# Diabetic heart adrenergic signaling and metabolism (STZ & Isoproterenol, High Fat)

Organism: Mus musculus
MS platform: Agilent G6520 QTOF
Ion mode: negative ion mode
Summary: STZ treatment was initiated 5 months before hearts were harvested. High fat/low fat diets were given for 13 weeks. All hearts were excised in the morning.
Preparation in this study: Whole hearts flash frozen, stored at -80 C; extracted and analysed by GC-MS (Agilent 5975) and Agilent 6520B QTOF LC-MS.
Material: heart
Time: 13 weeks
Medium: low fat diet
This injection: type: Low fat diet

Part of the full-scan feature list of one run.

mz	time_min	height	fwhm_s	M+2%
213.138	7.49	8.3e2	10	-
172.948	7.51	1.8e3	146	-
828.531	7.51	1.4e3	39	-
391.272	7.51	9.5e2	20	-
157.077	7.51	9.2e2	17	-
407.141	7.52	1.1e3	104	-
176.036	7.56	1.7e3	41	-
854.524	7.56	1.4e3	13	-
170.998	7.56	8.4e2	17	-
146.018	7.56	8.4e2	11	-
757.518	7.56	8.2e2	14	-
196.067	7.57	9.9e2	13	-
157.112	7.57	9.1e2	30	-
806.509	7.59	1.4e3	27	-
838.525	7.59	1.2e3	69	-
600.213	7.61	1.2e3	47	-
807.486	7.61	9.6e2	10	-
592.342	7.62	8.2e2	47	-
885.511	7.66	4.3e3	55	-
599.211	7.66	2.0e3	45	-
829.526	7.66	9.3e2	47	-
173.107	7.67	2.2e3	14	-
959.947	7.67	1.2e3	12	-
330.224	7.67	8.7e2	13	-
359.105	7.67	8.6e2	21	-
165.046	7.67	8.6e2	10	-
802.531	7.69	1.8e3	103	-
572.272	7.69	1.7e3	17	-
442.117	7.69	1.3e3	70	-
597.507	7.71	2.1e3	48	-
248.962	7.71	8.5e2	28	-
280.224	7.72	2.2e3	80	-
211.069	7.76	1.7e3	37	-
806.519	7.76	1.5e3	33	-
764.509	7.76	8.7e2	13	-
807.498	7.77	1.2e3	21	-
391.274	7.77	8.8e2	14	-
482.102	7.77	8.5e2	44	-
359.100	7.77	8.2e2	8	-
483.098	7.79	3.1e3	61	-
134.053	7.79	1.6e3	12	-
777.527	7.79	1.6e3	78	-
886.516	7.79	1.3e3	65	-
271.085	7.79	1.2e3	30	-
164.025	7.79	9.1e2	8	-
120.034	7.81	1.5e3	16	-
154.938	7.81	1.4e3	54	-
657.554	7.81	1.0e3	62	-
116.956	7.81	9.7e2	57	-
801.519	7.81	8.9e2	62	-
136.000	7.81	8.5e2	11	-
744.511	7.82	1.6e3	90	-
851.552	7.84	9.9e2	12	-
711.917	7.86	8.1e2	40	-
172.088	7.87	2.9e3	13	-
804.529	7.87	2.2e3	65	-
941.466	7.87	8.1e2	42	-
803.532	7.89	1.0e3	25	-
853.556	7.89	8.8e2	10	-
832.502	7.89	8.1e2	14	-
828.532	7.92	1.3e3	15	-
309.266	7.92	9.5e2	24	-
248.959	7.92	8.5e2	11	-
835.504	7.97	9.9e2	9	-
359.100	7.97	8.6e2	6	-
871.551	7.97	8.5e2	48	-
201.138	7.99	1.7e3	14	-
443.114	7.99	1.4e3	64	-
830.484	8.01	1.8e3	29	-
790.516	8.01	1.5e3	24	-
743.515	8.02	3.9e3	83	-
514.264	8.02	2.0e3	15	-
289.044	8.02	1.1e3	35	-
284.255	8.02	9.3e2	28	-
120.031	8.02	8.6e2	10	-
684.572	8.02	8.2e2	28	-
141.008	8.04	1.3e3	63	-
171.091	8.04	1.1e3	16	-
146.016	8.04	8.2e2	35	-
831.479	8.06	1.3e3	21	-
805.509	8.06	1.1e3	6	-
848.569	8.06	9.7e2	11	-
122.960	8.06	9.2e2	30	-
331.250	8.07	8.9e2	20	-
682.566	8.07	8.1e2	50	-
539.118	8.09	1.6e3	36	-
751.512	8.09	1.3e3	90	-
642.536	8.09	1.3e3	63	44
203.090	8.09	1.0e3	20	-
130.050	8.09	9.7e2	7	-
206.037	8.09	9.5e2	19	-
795.513	8.09	9.4e2	11	-
391.270	8.09	8.9e2	29	-
764.494	8.09	8.4e2	45	-
147.045	8.09	8.2e2	7	-
171.095	8.12	1.5e3	5	-
208.059	8.12	9.5e2	56	-
698.468	8.12	9.1e2	15	-
870.545	8.14	2.0e3	78	-
871.534	8.14	1.1e3	37	-
658.550	8.14	9.8e2	48	-
778.535	8.14	9.5e2	70	-
865.543	8.14	8.5e2	69	-
872.514	8.15	1.0e3	31	-
183.953	8.17	3.0e3	17	-
328.948	8.17	2.3e3	14	-
330.951	8.17	1.3e3	17	-
227.189	8.17	1.0e3	27	-
835.494	8.17	1.0e3	46	-
562.495	8.19	1.5e3	28	-
895.554	8.19	1.4e3	54	-
580.948	8.20	1.6e3	13	-
475.940	8.20	1.2e3	9	-
805.531	8.20	8.4e2	19	-
840.541	8.22	1.2e3	13	-
157.112	8.22	8.5e2	21	-
564.975	8.24	4.3e3	15	30
421.209	8.24	2.4e3	71	-
433.956	8.24	1.8e3	17	-
932.555	8.24	1.7e3	33	-
836.975	8.24	9.4e2	12	-
881.538	8.25	3.4e3	30	-
599.477	8.25	1.4e3	29	-
145.981	8.25	1.1e3	25	-
889.538	8.25	8.5e2	23	-
180.026	8.27	2.0e3	13	-
419.978	8.27	1.9e3	20	-
908.555	8.27	1.8e3	32	-
600.473	8.27	1.3e3	27	-
560.964	8.27	8.1e2	18	-
931.551	8.29	3.4e3	33	-
965.968	8.29	1.7e3	137	-
933.563	8.29	1.6e3	43	-
816.996	8.29	1.0e3	13	-
171.093	8.29	9.1e2	6	-
929.537	8.29	8.2e2	32	-
905.537	8.29	8.1e2	28	-
834.493	8.30	3.0e3	51	-
598.477	8.30	2.7e3	30	-
410.112	8.30	1.9e3	22	-
418.984	8.30	1.5e3	20	-
830.968	8.30	1.0e3	10	-
292.974	8.30	8.4e2	21	-
558.967	8.32	2.3e3	18	-
940.006	8.32	1.7e3	19	40
689.981	8.32	1.0e3	11	-
205.998	8.32	1.0e3	6	-
236.082	8.32	9.1e2	13	-
938.965	8.32	9.1e2	52	-
907.553	8.34	3.1e3	38	-
814.997	8.34	2.5e3	17	-
808.989	8.34	1.7e3	21	38
390.155	8.34	1.4e3	14	-
934.001	8.34	1.0e3	21	-
310.983	8.34	9.0e2	23	-
536.987	8.35	3.3e3	34	-
1065.021	8.35	1.4e3	19	-
789.003	8.35	9.4e2	9	-
899.524	8.35	9.2e2	49	52
538.981	8.37	1.1e3	16	-
861.510	8.39	2.1e3	47	-
135.035	8.39	1.0e3	10	-
777.534	8.39	8.4e2	23	-
237.079	8.40	4.1e3	49	-
192.050	8.40	1.4e3	9	-
670.003	8.40	8.1e2	23	-
629.156	8.42	1.2e3	33	-
397.003	8.42	9.9e2	21	-
423.078	8.44	4.2e3	17	-
422.082	8.44	1.3e3	19	-
937.975	8.44	1.1e3	43	-
879.057	8.44	8.9e2	6	-
912.019	8.45	1.4e3	46	-
341.071	8.45	1.0e3	6	-
875.536	8.45	8.5e2	20	-
554.121	8.47	1.5e3	51	-
787.008	8.49	2.1e3	48	-
202.096	8.49	9.5e2	18	-
136.883	8.49	9.4e2	17	-
1023.987	8.59	3.6e3	9	-
754.058	8.59	9.3e2	15	-
751.514	8.59	9.3e2	22	-
1025.036	8.60	1.4e3	14	-
917.545	8.60	9.4e2	16	-
937.575	8.60	8.9e2	35	-
880.057	8.60	8.6e2	32	-
1074.073	8.62	1.1e3	32	-
502.031	8.64	4.3e3	38	-
628.040	8.64	1.6e3	36	-
789.005	8.64	9.9e2	41	-
525.005	8.65	1.0e3	38	-
1121.982	8.65	8.3e2	76	-
1124.589	8.67	4.4e3	27	-
882.529	8.67	8.5e2	31	-
1022.058	8.69	3.7e3	42	-
1062.084	8.69	3.4e3	27	-
999.887	8.69	1.1e3	7	-
376.018	8.70	3.2e3	38	-
1002.075	8.70	2.2e3	30	-
1001.882	8.70	1.0e3	11	-
